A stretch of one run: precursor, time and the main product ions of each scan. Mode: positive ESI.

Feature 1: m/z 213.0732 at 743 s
Vs (over 50%): 213.0693
S (15 to 50%): 167.9526
M (4 to 15%): 108.9118 111.0338 113.0618 128.9178 139.1112 151.0966 169.9351 170.0513

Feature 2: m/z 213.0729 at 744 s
Vs (over 50%): 213.0732
M (4 to 15%): 81.0702 89.0577 97.1029 127.9815 134.9772 168.9248 195.1284 195.2364

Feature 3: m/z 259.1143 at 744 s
Vs (over 50%): 259.1165
M (4 to 15%): 144.9814 167.0583 184.0759 202.1087

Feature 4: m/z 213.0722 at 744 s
Vs (over 50%): 213.0724
S (15 to 50%): 149.9352 167.9508
M (4 to 15%): 81.0694 143.0745 170.1924 177.1577 190.9622 211.1051

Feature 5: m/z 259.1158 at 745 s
Vs (over 50%): 259.1133
M (4 to 15%): 151.1458 173.9009 174.0800 179.1434 214.0779 226.9002 234.9415 243.1646 257.2468
W (up to 4%): 229.9285

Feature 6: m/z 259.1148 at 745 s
Vs (over 50%): 259.1143
M (4 to 15%): 184.9368
W (up to 4%): 111.1057 186.9497 212.0461 219.8796 227.0053 240.2668 243.2200 252.9239

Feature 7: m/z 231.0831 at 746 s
Vs (over 50%): 231.0828
M (4 to 15%): 126.0876 152.9035 166.9066 170.9132 173.0769 174.0775 183.9824 209.9499

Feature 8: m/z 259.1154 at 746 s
Vs (over 50%): 259.1150
M (4 to 15%): 151.1456 175.9361 177.1390 234.9250 240.1334 240.1723

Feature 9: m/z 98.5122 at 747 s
Vs (over 50%): 87.0053 96.0100
M (4 to 15%): 90.9480
W (up to 4%): 87.9381

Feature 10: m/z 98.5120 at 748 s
Vs (over 50%): 87.0055 96.0098
S (15 to 50%): 97.0095

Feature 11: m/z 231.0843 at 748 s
Vs (over 50%): 231.0829
S (15 to 50%): 173.0820 189.1073
M (4 to 15%): 128.9463 155.0586 175.0115 207.9690 215.0324

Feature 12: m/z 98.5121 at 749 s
Vs (over 50%): 87.0051 96.0092
M (4 to 15%): 88.0220 90.9512 96.0296

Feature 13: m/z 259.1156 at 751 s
Vs (over 50%): 259.1143
M (4 to 15%): 133.0665 147.9847 155.9816 159.1141 173.0771 203.0686 235.8739 252.9014

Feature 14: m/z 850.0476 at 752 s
Vs (over 50%): 808.0030
S (15 to 50%): 809.0046
M (4 to 15%): 243.9411 245.9346 246.9232 317.9391 319.9332 563.9724 675.9836 850.0395
W (up to 4%): 234.9704 250.9070 299.9244 451.9516

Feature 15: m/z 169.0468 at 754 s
Vs (over 50%): 169.0472
M (4 to 15%): 107.0682 144.9785 145.9799 151.0898
W (up to 4%): 109.0737

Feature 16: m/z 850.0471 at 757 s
Vs (over 50%): 808.0009
S (15 to 50%): 850.0432
M (4 to 15%): 245.9346 675.9856 808.9946
W (up to 4%): 244.9246 543.9720 563.9756 693.9873

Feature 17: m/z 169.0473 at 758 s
Vs (over 50%): 169.0484
S (15 to 50%): 123.1158 123.9657 144.9814 151.0974
M (4 to 15%): 89.0588 99.0796 112.0486 152.0096 156.0894

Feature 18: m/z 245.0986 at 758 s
Vs (over 50%): 245.0988
M (4 to 15%): 147.1212 150.9671 161.9648 169.0156 207.0150 212.1003 213.7809 217.0918 226.9335 227.1781 228.1190

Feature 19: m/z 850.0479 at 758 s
Vs (over 50%): 808.0004
S (15 to 50%): 809.0042 850.0437
M (4 to 15%): 245.9387 317.9402 675.9811
W (up to 4%): 175.9887 212.9185 246.9249 264.9418 320.9180 563.9569 693.9911 810.0037

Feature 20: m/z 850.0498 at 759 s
Vs (over 50%): 807.9985
S (15 to 50%): 809.0054
M (4 to 15%): 243.9404 245.9356 248.9151 254.9731 543.9548 655.9924 675.9852 693.9814 809.9924 850.0433
W (up to 4%): 317.9502 357.9534

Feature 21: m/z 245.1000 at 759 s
Vs (over 50%): 245.0972
M (4 to 15%): 116.9724 143.9707 157.0598 157.1691 200.1195 225.8913 243.1085

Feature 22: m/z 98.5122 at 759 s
Vs (over 50%): 96.0090
S (15 to 50%): 87.0049
W (up to 4%): 95.0099

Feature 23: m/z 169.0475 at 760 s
Vs (over 50%): 169.0459
S (15 to 50%): 121.9620
M (4 to 15%): 86.9463 88.9071 136.0590 136.9946 151.0864

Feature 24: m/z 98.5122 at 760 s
Vs (over 50%): 87.0044 96.0096
M (4 to 15%): 95.0128 97.0111
W (up to 4%): 86.0080 90.9471

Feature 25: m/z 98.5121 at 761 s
Vs (over 50%): 87.0045 96.0095
M (4 to 15%): 97.0095
W (up to 4%): 88.0060 95.0121

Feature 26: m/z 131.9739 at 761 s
Vs (over 50%): 131.9747
S (15 to 50%): 90.9468 97.0110 108.9126 113.9641
M (4 to 15%): 89.0007 102.9476 109.0153 112.0202 116.9713 117.9655 121.0205 122.0207 126.9716

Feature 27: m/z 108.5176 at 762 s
Vs (over 50%): 87.0047 96.0093
S (15 to 50%): 86.0072 95.0125
M (4 to 15%): 104.0182 105.0141 106.0166
W (up to 4%): 90.9473 107.0165

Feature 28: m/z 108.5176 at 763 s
Vs (over 50%): 87.0048 96.0093
S (15 to 50%): 86.0070 95.0119 105.0141
M (4 to 15%): 77.0022 85.0066 90.9460 98.0136 104.0193 106.0139 107.0154

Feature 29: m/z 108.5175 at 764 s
Vs (over 50%): 87.0045 96.0095
S (15 to 50%): 86.0070 95.0121 97.0097 98.0143 105.0146
M (4 to 15%): 90.9490 104.0166 106.0141 107.0163
W (up to 4%): 88.0083 99.0117

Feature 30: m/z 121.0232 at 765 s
Vs (over 50%): 96.9410 106.0146 118.9683
S (15 to 50%): 88.0021 88.9523 95.0107 97.0075 97.0829 97.9500 98.0091 101.0134 107.0150 118.0072 118.0228

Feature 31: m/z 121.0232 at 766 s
Vs (over 50%): 97.0089 106.0142 107.0125 115.9626
S (15 to 50%): 80.9299 89.0026 96.9421 97.0482 105.9520 106.9624 108.0108 109.0162 112.9648 118.9694

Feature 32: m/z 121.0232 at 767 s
Vs (over 50%): 78.9303 97.0094 106.0142
S (15 to 50%): 78.9845 88.0045 88.0233 110.0139 111.9656 114.9131 114.9801 115.0197 115.9653 118.0111 118.9693

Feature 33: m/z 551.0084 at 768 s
Vs (over 50%): 133.9708 527.9937 536.9968
S (15 to 50%): 95.0091 115.9635 117.9593 151.9812 247.9296 471.9826 480.9927 526.9944 537.5036 537.9965
M (4 to 15%): 527.4954

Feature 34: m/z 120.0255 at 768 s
Vs (over 50%): 97.0229 106.0159
S (15 to 50%): 78.9302 96.9465 98.0067 100.0122 104.9512 106.9616 110.0098 113.9648 114.9517 115.9610 117.9598 120.0247

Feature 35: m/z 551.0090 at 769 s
Vs (over 50%): 133.9700 151.9805 536.9962
S (15 to 50%): 95.0102 115.9601 117.9593 131.9740 247.9327 480.9898 526.9904 527.5011 527.9948 528.5029 538.0035

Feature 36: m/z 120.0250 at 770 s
Vs (over 50%): 84.9709 94.0107 97.0133
S (15 to 50%): 84.9615 96.9399 97.0710 103.9579 105.0416 106.0110 111.9357 115.9592 117.0150 120.0239

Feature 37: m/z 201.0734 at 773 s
Vs (over 50%): 114.9714 146.9613 201.0725
S (15 to 50%): 128.9529 135.9449 141.9624 153.9554 156.9804 158.9634 169.1144 176.9799 177.9731 189.0939
M (4 to 15%): 158.0399

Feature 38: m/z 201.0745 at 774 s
Vs (over 50%): 128.9502 176.9736 201.0747
S (15 to 50%): 114.9731 135.9442 146.9614 153.9576 158.9588 177.9563 178.9721
M (4 to 15%): 128.9895 150.9636 150.9884 159.9820

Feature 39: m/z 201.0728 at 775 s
Vs (over 50%): 114.9716 176.9696 201.0735
S (15 to 50%): 135.9466 146.9578 153.9552 160.9638
M (4 to 15%): 113.9624 136.9536 149.9626 155.9779 159.9430 177.9550 182.0916

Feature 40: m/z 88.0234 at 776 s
Vs (over 50%): 86.0065

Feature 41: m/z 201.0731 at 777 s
Vs (over 50%): 176.9708 201.0720
S (15 to 50%): 90.9480 114.9710 128.9502 135.9464 146.9625 177.9543 177.9769
M (4 to 15%): 153.9538 155.9745 158.9601 174.9902 178.9769

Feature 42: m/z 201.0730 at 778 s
Vs (over 50%): 146.9602 153.9545 158.9611 176.9731 201.0721
S (15 to 50%): 114.9709 125.9596 128.9518 135.9452 156.9820 177.9788 194.9874
M (4 to 15%): 159.9614 178.9715

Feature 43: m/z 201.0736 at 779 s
Vs (over 50%): 128.9499 176.9734 201.0738
S (15 to 50%): 114.9498 114.9719 131.9770 135.9453 136.9457 146.9622 153.9536 158.9589 159.9670 177.9744
M (4 to 15%): 87.0342

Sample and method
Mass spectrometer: maXis
Sample: run type: blank
Data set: AMG 500 09202016
Repository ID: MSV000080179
